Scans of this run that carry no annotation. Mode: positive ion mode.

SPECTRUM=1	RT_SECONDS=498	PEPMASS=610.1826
355.0571 | 999
299.0451 | 731
239.0726 | 681
284.9908 | 453
167.0232 | 350
356.0580 | 312
418.9885 | 224
357.0554 | 193
240.0730 | 151
300.0435 | 143

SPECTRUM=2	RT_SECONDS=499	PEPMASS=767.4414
685.4365 | 999
686.4387 | 449
687.4422 | 115
102.0850 | 99
688.4424 | 26
104.9486 | 23
103.0888 | 16
703.4416 | 14

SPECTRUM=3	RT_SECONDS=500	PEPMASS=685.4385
685.4385 | 999

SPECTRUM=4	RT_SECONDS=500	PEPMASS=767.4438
685.4387 | 999
686.4435 | 431
102.0844 | 129
687.4463 | 109
688.4539 | 20
104.9489 | 14
703.4424 | 14

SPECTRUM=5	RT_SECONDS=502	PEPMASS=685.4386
685.4387 | 999

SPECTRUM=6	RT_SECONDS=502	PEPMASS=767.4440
685.4387 | 999
686.4435 | 444
102.0847 | 126
687.4449 | 115
104.9491 | 17
703.4432 | 12
688.4617 | 12

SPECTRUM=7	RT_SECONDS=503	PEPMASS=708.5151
607.3918 | 999
551.3282 | 958
663.4548 | 900
495.2606 | 875
608.3955 | 565
552.3317 | 408
664.4535 | 253
496.2628 | 222
665.4620 | 167
439.1960 | 144

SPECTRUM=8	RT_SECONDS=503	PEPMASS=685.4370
685.4370 | 999

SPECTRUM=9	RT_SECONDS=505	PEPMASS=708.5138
607.3915 | 999
551.3280 | 867
495.2634 | 793
663.4582 | 495
664.4581 | 337
608.3958 | 289
552.3279 | 282
496.2657 | 219
665.4622 | 125
439.1977 | 111

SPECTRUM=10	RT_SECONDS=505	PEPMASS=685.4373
685.4374 | 999

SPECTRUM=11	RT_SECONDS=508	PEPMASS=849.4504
685.4388 | 999
686.4434 | 500
687.4444 | 100
104.9492 | 43
186.9684 | 37
688.4441 | 28
703.4440 | 16
612.4195 | 15
670.4578 | 12
187.0636 | 11

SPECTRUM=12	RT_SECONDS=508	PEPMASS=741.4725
685.4408 | 999
551.3269 | 843
607.3922 | 582
495.2621 | 436
663.4558 | 390
686.4426 | 340
608.3979 | 293
552.3318 | 240
664.4590 | 163
496.2651 | 161

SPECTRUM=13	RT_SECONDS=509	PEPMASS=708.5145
607.3921 | 999
551.3281 | 934
663.4579 | 858
495.2602 | 802
608.3944 | 610
552.3295 | 530
496.2662 | 328
664.4593 | 201
439.1946 | 181
609.3864 | 135

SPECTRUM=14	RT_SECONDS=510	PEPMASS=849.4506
685.4383 | 999
686.4431 | 439
687.4414 | 101
186.9671 | 52
104.9502 | 42
191.0006 | 20
688.4431 | 17
187.9684 | 14
525.8508 | 13
409.2571 | 13

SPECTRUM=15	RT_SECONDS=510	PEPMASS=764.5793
685.4382 | 999
686.4442 | 308
102.0846 | 197
100.0684 | 86
687.4462 | 37
607.3863 | 17
104.9483 | 15
703.4468 | 15
103.0891 | 12
552.3318 | 11

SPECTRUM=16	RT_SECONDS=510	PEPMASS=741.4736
685.4391 | 999
607.3918 | 706
551.3268 | 699
495.2587 | 545
663.4600 | 395
608.3943 | 308
552.3291 | 302
686.4388 | 272
496.2626 | 185
664.4551 | 168

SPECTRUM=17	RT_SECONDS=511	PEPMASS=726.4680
685.4396 | 999
686.4433 | 473
687.4463 | 117
688.4506 | 15
703.4505 | 14

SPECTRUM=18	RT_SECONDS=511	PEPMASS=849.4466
685.4407 | 999
686.4434 | 490
687.4486 | 101
104.9497 | 35
186.9669 | 21
187.0657 | 21
191.0034 | 21
688.4541 | 16
467.2999 | 16
99.0370 | 16

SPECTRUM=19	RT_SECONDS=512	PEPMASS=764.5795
685.4390 | 999
686.4423 | 318
102.0848 | 238
100.0683 | 111
687.4453 | 62
607.3898 | 26
103.0882 | 25
608.3900 | 17
663.4508 | 17
495.2650 | 14

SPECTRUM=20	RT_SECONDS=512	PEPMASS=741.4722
685.4410 | 999
551.3275 | 850
607.3908 | 815
663.4550 | 619
495.2658 | 439
686.4457 | 331
608.3965 | 323
552.3345 | 304
664.4581 | 206
496.2669 | 147

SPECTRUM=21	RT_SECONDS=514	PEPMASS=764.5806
685.4396 | 999
686.4424 | 297
102.0847 | 277
100.0683 | 163
687.4455 | 40
608.4027 | 36
663.4565 | 28
551.3182 | 24
103.0883 | 22
607.3896 | 19

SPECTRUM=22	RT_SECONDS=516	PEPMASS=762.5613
685.4378 | 999
100.0673 | 648
102.0844 | 622
607.3924 | 130
686.4420 | 119
103.0889 | 86
663.4460 | 70
197.0530 | 55
495.2762 | 52
83.0381 | 50

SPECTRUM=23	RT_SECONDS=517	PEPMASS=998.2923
355.0564 | 999
371.0892 | 603
359.0173 | 402
299.0442 | 400
429.0797 | 347
356.0577 | 338
337.0898 | 246
372.0900 | 235
445.1133 | 203
357.0524 | 180

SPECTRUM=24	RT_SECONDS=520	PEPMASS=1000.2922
355.0569 | 999
371.0881 | 635
356.0599 | 383
359.0173 | 370
337.0935 | 360
299.0460 | 354
357.0553 | 320
372.0902 | 242
223.0391 | 235
429.0770 | 198

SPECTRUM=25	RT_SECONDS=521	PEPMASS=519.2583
519.2578 | 999
517.3575 | 65
123.0028 | 56
197.0510 | 34
265.0855 | 27
446.3974 | 26
517.4348 | 25
209.0569 | 25
249.0910 | 25
459.3167 | 23

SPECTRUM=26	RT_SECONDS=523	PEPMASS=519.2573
519.2576 | 999
517.3701 | 52
209.0523 | 43
193.0566 | 40
446.3901 | 27
255.0990 | 27
298.3286 | 25
281.0814 | 24
137.0262 | 23

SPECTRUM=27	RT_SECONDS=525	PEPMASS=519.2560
519.2567 | 999
517.3712 | 67
197.0529 | 35
517.3056 | 29
251.0700 | 28
249.0898 | 28
517.2670 | 25
209.9194 | 25
407.1933 | 24
329.1444 | 22

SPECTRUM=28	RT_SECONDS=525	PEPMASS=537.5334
282.2619 | 999
299.2888 | 234
283.2640 | 208
281.2785 | 184
300.2944 | 81
537.5311 | 72
253.0882 | 56
256.2456 | 51
284.2753 | 44
535.3248 | 42

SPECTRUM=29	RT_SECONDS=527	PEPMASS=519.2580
519.2590 | 999
517.3654 | 64
123.0023 | 45
517.2363 | 40
263.1417 | 38
249.0916 | 33
517.3130 | 31
193.0551 | 28
461.3445 | 28

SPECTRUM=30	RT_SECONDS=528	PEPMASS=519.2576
519.2572 | 999
517.3564 | 110
123.0034 | 39
517.2835 | 38
245.0502 | 36
177.0611 | 32
503.2232 | 31
347.1305 | 28
289.1270 | 27
444.3795 | 26

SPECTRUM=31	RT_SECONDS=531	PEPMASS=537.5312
282.2612 | 999
299.2891 | 120
281.2812 | 113
283.2644 | 111
123.0027 | 86
251.0674 | 71
535.3596 | 61
209.0436 | 60
535.2832 | 54
323.1347 | 52

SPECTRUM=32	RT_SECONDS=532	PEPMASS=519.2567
519.2583 | 999
517.3666 | 67
235.0682 | 41
181.0522 | 38
291.2096 | 35
255.1004 | 33
516.3834 | 29
123.0021 | 25
347.1676 | 24
221.0879 | 24

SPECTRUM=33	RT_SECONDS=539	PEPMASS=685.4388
685.4384 | 999
685.3311 | 5

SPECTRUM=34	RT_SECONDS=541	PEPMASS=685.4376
685.4379 | 999
685.3177 | 7

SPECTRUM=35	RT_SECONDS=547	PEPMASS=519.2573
519.2569 | 999
517.3702 | 23
186.9672 | 21
196.9647 | 17
209.0523 | 15
184.8601 | 13
517.3034 | 11
251.1115 | 11
237.0873 | 10
104.9487 | 10

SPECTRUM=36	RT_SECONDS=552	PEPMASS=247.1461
124.0487 | 999
148.0510 | 245
165.0817 | 203
107.0194 | 200
125.0523 | 101
166.0850 | 70
184.8626 | 49

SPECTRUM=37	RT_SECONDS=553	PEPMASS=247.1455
124.0481 | 999
148.0540 | 195
165.0808 | 145
107.0168 | 61
107.9238 | 55
83.0142 | 52
184.8612 | 47
149.0568 | 47

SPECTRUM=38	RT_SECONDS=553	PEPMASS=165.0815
124.0489 | 999
83.0130 | 210
148.0505 | 193
107.0192 | 73

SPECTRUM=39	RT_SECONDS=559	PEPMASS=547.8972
184.8595 | 999
318.9027 | 947
80.8997 | 694
242.8251 | 481
256.8054 | 460
82.8972 | 382
138.8672 | 345
331.9136 | 345
316.9151 | 327
156.9170 | 311

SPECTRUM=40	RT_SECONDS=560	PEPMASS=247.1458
124.0483 | 999
148.0530 | 259
165.0814 | 101
125.0521 | 97
80.8996 | 56
104.9505 | 52
107.0183 | 49
83.0129 | 34
82.8972 | 31
149.0554 | 23

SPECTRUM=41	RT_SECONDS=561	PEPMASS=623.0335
228.9607 | 999
214.9428 | 101
623.0312 | 98
540.0003 | 75
392.9778 | 67
186.9651 | 65
268.9782 | 55
477.9826 | 53
104.9501 | 48
378.9618 | 33

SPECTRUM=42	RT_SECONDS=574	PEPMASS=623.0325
623.0317 | 999
540.0027 | 836
477.9847 | 342
558.0134 | 268
455.9804 | 166
475.9889 | 153
393.9596 | 146
541.0065 | 113
415.9631 | 106
413.9662 | 87

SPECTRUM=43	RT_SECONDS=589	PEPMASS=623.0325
623.0327 | 999
540.0041 | 757
558.0139 | 282
477.9857 | 281
475.9861 | 143
393.9608 | 138
455.9802 | 119
541.0055 | 104
413.9686 | 100
415.9638 | 87

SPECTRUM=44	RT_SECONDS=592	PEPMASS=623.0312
623.0322 | 999
540.0026 | 791
558.0139 | 295
477.9822 | 286
393.9605 | 152
455.9810 | 129
475.9890 | 122
413.9689 | 113
541.0056 | 90
415.9649 | 84

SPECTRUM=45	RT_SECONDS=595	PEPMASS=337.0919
215.9603 | 999
197.9478 | 553
101.9066 | 238
292.9690 | 191
155.9487 | 156
179.9342 | 149
134.9600 | 126
194.9726 | 120
98.9320 | 105
119.9207 | 98

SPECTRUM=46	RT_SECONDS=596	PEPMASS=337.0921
215.9603 | 999
197.9481 | 592
101.9072 | 273
179.9340 | 165
194.9735 | 140
119.9204 | 137
200.9895 | 131
292.9682 | 126
137.9348 | 124
212.9851 | 124

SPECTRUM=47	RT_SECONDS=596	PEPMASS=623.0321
623.0323 | 999
540.0027 | 831
477.9840 | 327
558.0138 | 299
455.9806 | 170
393.9608 | 167
475.9881 | 163
415.9627 | 122
541.0055 | 113
413.9677 | 97

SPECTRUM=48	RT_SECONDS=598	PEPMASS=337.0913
215.9609 | 999
197.9480 | 618
101.9067 | 309
179.9339 | 258
119.9218 | 162
155.9492 | 147
137.9352 | 137
337.0908 | 127
116.9463 | 126
292.9668 | 119

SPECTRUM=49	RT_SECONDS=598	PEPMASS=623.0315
623.0318 | 999
540.0039 | 787
477.9831 | 334
558.0144 | 229
475.9863 | 184
455.9813 | 138
393.9608 | 135
413.9683 | 93
541.0059 | 88
415.9641 | 84

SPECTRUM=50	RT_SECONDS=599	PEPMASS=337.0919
215.9603 | 999
197.9482 | 602
101.9071 | 246
179.9348 | 185
137.9349 | 157
119.9214 | 147
155.9490 | 127
292.9691 | 119
116.9461 | 100
337.0919 | 96

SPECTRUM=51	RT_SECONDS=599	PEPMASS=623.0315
623.0313 | 999
540.0038 | 748
477.9834 | 299
558.0145 | 268
475.9872 | 144
393.9608 | 126
455.9823 | 100
413.9692 | 96
415.9642 | 89
541.0059 | 88

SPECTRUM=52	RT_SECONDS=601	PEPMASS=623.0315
623.0320 | 999
540.0029 | 933
477.9828 | 326
558.0132 | 277
393.9624 | 188
475.9886 | 169
455.9818 | 158
541.0034 | 111
415.9641 | 110
413.9698 | 109

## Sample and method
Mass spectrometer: impact HD
Run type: blank
Title: Untargeted LC-MS/MS bacterial exometabolome
